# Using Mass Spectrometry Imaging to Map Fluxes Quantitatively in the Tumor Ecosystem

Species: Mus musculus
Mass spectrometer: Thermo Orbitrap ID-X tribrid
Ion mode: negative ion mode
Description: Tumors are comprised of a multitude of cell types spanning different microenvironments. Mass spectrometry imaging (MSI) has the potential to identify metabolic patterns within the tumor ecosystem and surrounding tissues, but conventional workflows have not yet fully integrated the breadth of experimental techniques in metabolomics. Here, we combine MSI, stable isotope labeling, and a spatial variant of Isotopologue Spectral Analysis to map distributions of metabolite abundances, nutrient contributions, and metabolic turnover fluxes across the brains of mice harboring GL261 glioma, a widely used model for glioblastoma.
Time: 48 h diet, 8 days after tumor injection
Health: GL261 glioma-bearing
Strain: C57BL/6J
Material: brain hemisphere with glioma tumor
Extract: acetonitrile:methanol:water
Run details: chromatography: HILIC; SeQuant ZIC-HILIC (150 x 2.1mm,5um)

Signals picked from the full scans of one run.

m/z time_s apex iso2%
94.980 36 7.1e4 -
92.726 40 2.4e5 -
748.485 40 1.9e5 -
761.493 40 1.8e5 -
749.995 40 1.7e5 -
760.486 40 1.2e5 -
738.501 40 1.2e5 -
747.981 40 1.1e5 -
772.486 40 1.1e5 -
736.485 40 1.1e5 -
890.637 40 1.1e5 -
737.492 40 1.0e5 -
112.985 40 5.8e4 -
834.528 41 1.2e7 18
416.761 41 2.3e6 -
788.544 41 1.3e6 -
885.549 41 1.2e6 -
888.558 41 7.6e5 -
888.623 41 6.5e5 -
810.529 41 4.6e5 -
103.040 41 4.6e5 -
786.528 41 4.4e5 -
92.726 41 3.8e5 -
325.184 41 3.3e5 -
806.545 41 3.0e5 -
890.566 41 2.9e5 24
840.548 41 2.8e5 -
393.768 41 2.1e5 -
860.528 41 2.0e5 -
76.970 41 2.0e5 -
473.283 41 1.9e5 -
839.564 41 1.8e5 -
857.518 41 1.7e5 -
747.517 41 1.6e5 -
884.535 41 1.6e5 -
297.153 41 1.4e5 -
339.200 41 1.4e5 -
404.761 41 1.3e5 -
800.544 41 1.2e5 -
753.537 41 1.1e5 -
465.305 41 1.1e5 -
459.294 41 1.0e5 -
842.555 41 9.8e4 -
813.539 41 9.4e4 -
894.578 41 9.3e4 67
418.777 41 9.2e4 -
833.517 41 9.0e4 -
92.838 41 9.0e4 -
847.572 41 8.9e4 -
845.565 41 8.0e4 -
809.509 41 6.3e4 -
897.590 41 6.0e4 -
725.492 41 5.9e4 -
867.554 41 5.7e4 97
283.264 43 1.4e7 9
327.233 43 4.4e6 5
303.228 43 1.7e6 -
281.244 43 5.4e5 -
303.225 43 5.2e5 -
255.228 43 3.5e5 -
293.298 43 2.7e5 -
331.264 43 2.3e5 -
311.168 43 2.3e5 -
295.305 43 2.3e5 -
309.280 43 2.2e5 -
305.248 43 1.8e5 -
294.301 43 1.7e5 -
297.311 43 1.7e5 -
173.495 43 1.7e5 -
329.270 43 1.6e5 -
291.291 43 1.6e5 -
296.308 43 1.4e5 -
292.295 43 1.4e5 -
333.271 43 1.3e5 -
269.249 43 1.3e5 -
289.285 43 1.2e5 -
284.260 43 1.1e5 27
307.255 43 1.1e5 -
307.246 43 1.1e5 -
329.248 43 1.0e5 -
290.288 43 9.5e4 -
298.315 43 8.7e4 -
287.278 43 7.7e4 -
75.808 43 7.6e4 -
294.292 43 5.3e4 -
103.039 43 5.3e4 -
297.302 43 5.2e4 -
607.473 43 4.9e4 -
265.148 43 4.7e4 -
70.816 43 4.5e4 -
287.269 43 4.4e4 -
303.233 45 2.4e7 7
255.233 45 1.2e7 2
281.249 45 7.6e6 9
313.238 45 1.5e6 1
279.233 45 8.4e5 20
265.267 45 8.0e5 -
263.260 45 7.6e5 -
267.273 45 7.3e5 -
253.218 45 6.3e5 20
261.253 45 4.9e5 -
264.263 45 4.7e5 -
293.171 45 4.6e5 -
262.257 45 4.3e5 -
266.270 45 4.2e5 -
239.129 45 3.5e5 -
269.280 45 3.5e5 -
268.277 45 2.8e5 -
259.247 45 2.4e5 -
260.250 45 2.2e5 -
195.139 45 2.0e5 -
171.138 45 1.9e5 -
293.169 45 1.4e5 -
248.080 45 1.2e5 -
271.287 45 1.2e5 -
301.238 45 1.1e5 -
299.318 45 1.0e5 -
291.282 45 1.0e5 -
332.267 45 1.0e5 -
258.243 45 9.4e4 -
241.217 45 9.2e4 -
301.217 45 8.9e4 -
293.289 45 8.6e4 -
309.171 45 8.4e4 -
236.102 45 8.0e4 -
295.296 45 7.6e4 -
293.166 45 7.5e4 -
284.258 45 7.0e4 -
289.276 45 6.6e4 -
327.254 45 6.4e4 -
292.286 45 6.0e4 -
241.072 45 5.9e4 -
290.279 45 5.4e4 -
299.259 45 4.5e4 -
309.271 45 4.0e4 -
221.151 45 4.0e4 -
293.176 46 7.6e6 2
236.106 46 1.1e6 -
221.155 46 6.5e5 -
199.170 46 2.4e5 -
227.202 46 1.8e5 -
213.186 46 1.7e5 -
746.512 46 1.4e5 -
158.126 46 1.4e5 -
766.538 46 1.3e5 -
220.147 46 1.2e5 -
772.527 46 5.7e4 -
765.517 46 4.4e4 -
277.218 46 4.4e4 -
790.539 48 2.0e5 24
285.222 48 1.2e5 -
774.543 48 1.2e5 29
173.496 48 1.1e5 -
185.155 48 8.9e4 -
762.511 48 7.5e4 -
172.142 48 6.3e4 -
722.513 48 6.1e4 -
750.545 48 6.0e4 -
89.024 48 5.1e4 -
795.557 48 5.1e4 -
726.544 48 4.6e4 -
619.288 48 4.2e4 -
309.222 48 3.9e4 -
820.570 49 2.4e5 16
823.581 49 5.4e4 -
568.267 49 5.0e4 -
870.583 49 4.8e4 -
843.558 49 4.8e4 -
848.602 49 4.4e4 -
866.552 49 4.2e4 -
157.121 51 2.2e5 -
91.022 51 1.8e5 -
171.102 51 1.2e5 -
129.092 51 1.0e5 -
205.160 51 7.4e4 -
163.076 51 6.6e4 -
794.553 51 6.2e4 -
144.111 51 5.3e4 -
141.092 51 4.8e4 -
173.118 51 4.2e4 -
94.981 53 4.0e5 -
242.176 53 5.1e4 -
94.980 54 6.6e4 -
112.986 56 3.0e5 -
174.059 56 8.0e4 -
243.045 56 4.5e4 -
103.040 58 5.3e5 -
91.022 58 2.2e5 3
76.970 58 2.0e5 -
157.087 58 8.6e4 -
524.279 58 6.3e4 12
173.118 58 4.2e4 -
556.325 60 1.5e5 8
173.082 60 1.2e5 -
191.129 60 9.5e4 -
482.255 60 7.6e4 -
582.341 60 5.3e4 -
187.096 60 4.9e4 -
559.335 60 4.5e4 15
143.071 61 8.8e4 -
166.054 63 5.3e4 -
89.024 65 8.5e4 -
101.024 65 5.5e4 -
114.936 66 1.3e5 -
91.031 68 2.3e5 -
92.034 68 2.0e5 -
193.062 68 3.9e4 -
75.009 76 5.7e5 1
75.008 78 8.9e4 -
820.572 78 4.2e4 -
92.034 80 7.9e5 -
89.024 80 3.4e5 15
89.025 83 3.8e5 -
92.035 85 1.0e6 -
75.009 85 5.5e5 -
92.034 85 1.5e5 -
103.040 85 1.2e5 -
75.008 85 7.6e4 -
89.025 91 4.7e5 -
115.004 91 9.6e4 -
91.031 93 1.7e5 -
76.970 93 1.6e5 -
91.022 95 1.4e5 3
92.035 96 1.2e6 -
94.981 98 4.7e5 -
116.929 100 2.6e5 -
99.926 100 5.3e4 -
89.025 106 5.3e5 -
112.986 106 7.4e4 -
99.926 106 5.7e4 -
90.028 108 1.8e5 -
83.025 108 1.7e5 -
76.970 108 1.3e5 -
91.022 108 8.9e4 -
121.030 110 9.9e4 -
89.024 111 7.5e5 -
103.040 111 1.6e5 -
76.970 111 1.3e5 -
91.031 115 4.7e5 -
92.034 117 3.2e6 -
218.104 117 2.8e5 -
168.025 117 4.7e4 -
90.028 120 5.4e5 1
90.027 122 7.4e4 9
91.030 124 9.6e4 -
190.052 126 2.5e5 -
91.031 129 1.1e6 1
92.034 129 9.9e5 6
193.062 129 4.1e5 -
89.024 129 3.4e5 -
191.055 129 9.9e4 -
192.059 129 9.6e4 -
192.066 129 7.3e4 -
189.056 129 5.7e4 25
181.051 129 4.4e4 -
187.042 129 4.0e4 -
92.034 131 8.0e6 1
89.025 131 2.7e6 -
90.028 131 9.7e5 -
91.031 133 9.3e5 1
181.051 133 1.1e5 -
103.040 142 2.3e5 -
94.981 144 5.3e5 -
91.022 144 1.0e5 2
134.047 148 5.3e5 -
76.970 148 2.0e5 -
152.002 152 6.8e5 4
136.054 152 1.6e5 -
91.022 154 1.3e5 3
134.045 155 2.9e5 -
107.036 155 9.0e4 1
135.049 155 6.4e4 7
138.060 157 8.7e4 -
103.039 157 4.1e4 -
134.047 159 3.4e6 11
76.970 159 2.4e5 -
135.044 159 6.2e4 9
266.090 159 5.7e4 8
538.205 159 4.2e4 -
137.057 161 2.1e5 9
129.019 161 5.9e4 -
103.040 162 2.6e5 -
124.991 164 1.6e5 8
94.981 166 6.1e5 1
129.019 166 6.5e4 1
191.020 166 4.6e4 -
116.929 166 3.9e4 -
79.957 168 1.2e5 -
124.990 168 4.6e4 28
94.981 173 6.5e5 -
124.991 173 5.4e5 4
112.052 173 4.0e4 -
79.957 175 1.3e5 -
201.113 177 5.7e4 -
133.052 177 4.3e4 -
103.040 179 2.6e5 -
129.019 179 5.2e4 -
91.022 181 1.3e5 -
166.054 181 4.3e4 -
103.040 183 2.6e5 -
76.970 183 1.9e5 -
94.980 185 1.0e5 -
114.030 185 4.4e4 -
135.031 190 1.4e5 -
111.020 192 2.8e5 25
243.062 192 1.5e5 3
114.030 192 1.1e5 -
115.033 192 7.0e4 -
112.023 192 5.3e4 -
76.969 192 4.3e4 -
92.025 192 4.3e4 4
75.009 194 4.3e5 1
135.031 194 4.1e5 15
171.066 194 1.3e5 -
75.008 194 8.5e4 3
80.917 196 8.5e4 -
78.918 196 7.6e4 -
135.029 196 5.7e4 12
94.981 198 5.9e5 -
136.034 198 9.1e4 -
92.025 198 8.6e4 7
103.040 202 2.7e5 -
78.919 202 2.6e5 -
76.970 202 2.3e5 -
129.019 202 5.9e4 -
80.917 205 2.5e5 -
94.981 211 6.4e5 3
103.040 211 3.2e5 1
76.970 211 2.1e5 -
91.022 211 1.4e5 -
255.233 211 4.8e4 -
164.072 217 1.8e5 -
94.981 222 6.5e5 -
129.019 222 7.9e4 -
116.928 224 7.0e4 -
194.906 224 6.3e4 -
166.054 224 6.3e4 -
254.016 228 8.0e4 -
151.026 228 4.1e4 -
94.981 230 6.2e5 -
91.022 230 1.2e5 -
103.040 234 2.7e5 -
708.349 236 1.1e5 -
151.026 238 1.8e5 13
130.087 243 1.6e5 -
267.069 247 6.3e4 8
226.993 247 5.1e4 18
267.074 249 9.6e5 16
272.090 249 5.7e5 23
76.970 249 2.0e5 -
134.895 249 1.9e5 -
271.087 249 1.6e5 -
270.084 249 1.6e5 -
275.100 249 7.3e4 -
135.031 249 4.2e4 -
303.050 250 6.0e4 28
94.981 252 5.5e5 -
103.040 252 2.9e5 -
92.034 252 1.2e5 -
89.024 252 1.0e5 -
136.892 252 6.5e4 -
226.996 254 1.0e6 31
103.040 254 2.8e5 -
233.016 254 9.6e4 -
208.986 254 6.8e4 30
139.043 254 5.3e4 -
96.970 254 5.2e4 -
226.012 254 4.2e4 33
99.009 254 4.1e4 3
226.993 256 1.1e5 -
139.043 258 1.5e5 -
92.034 258 1.0e5 -
173.009 258 5.0e4 -
135.030 258 4.9e4 21
136.891 258 4.7e4 -
94.981 260 4.8e5 -
94.980 260 8.8e4 -
135.030 260 4.2e4 -
92.035 261 9.4e4 -
76.970 265 1.8e5 -
163.061 265 4.7e4 -
254.015 267 1.2e5 -
129.019 267 9.2e4 2
94.981 269 6.3e5 -
103.040 269 2.8e5 -
148.044 269 9.3e4 5
179.056 269 6.7e4 -
191.020 269 6.3e4 -
154.947 269 4.4e4 -
172.958 269 4.2e4 -
76.970 271 2.0e5 -
147.030 271 4.3e4 -
103.039 277 4.2e4 -
242.078 279 7.8e4 2
191.020 281 6.2e4 -
147.030 281 4.7e4 -
135.030 283 1.4e5 1
94.981 284 6.4e5 -
147.030 290 5.3e4 -
167.020 290 4.8e4 -
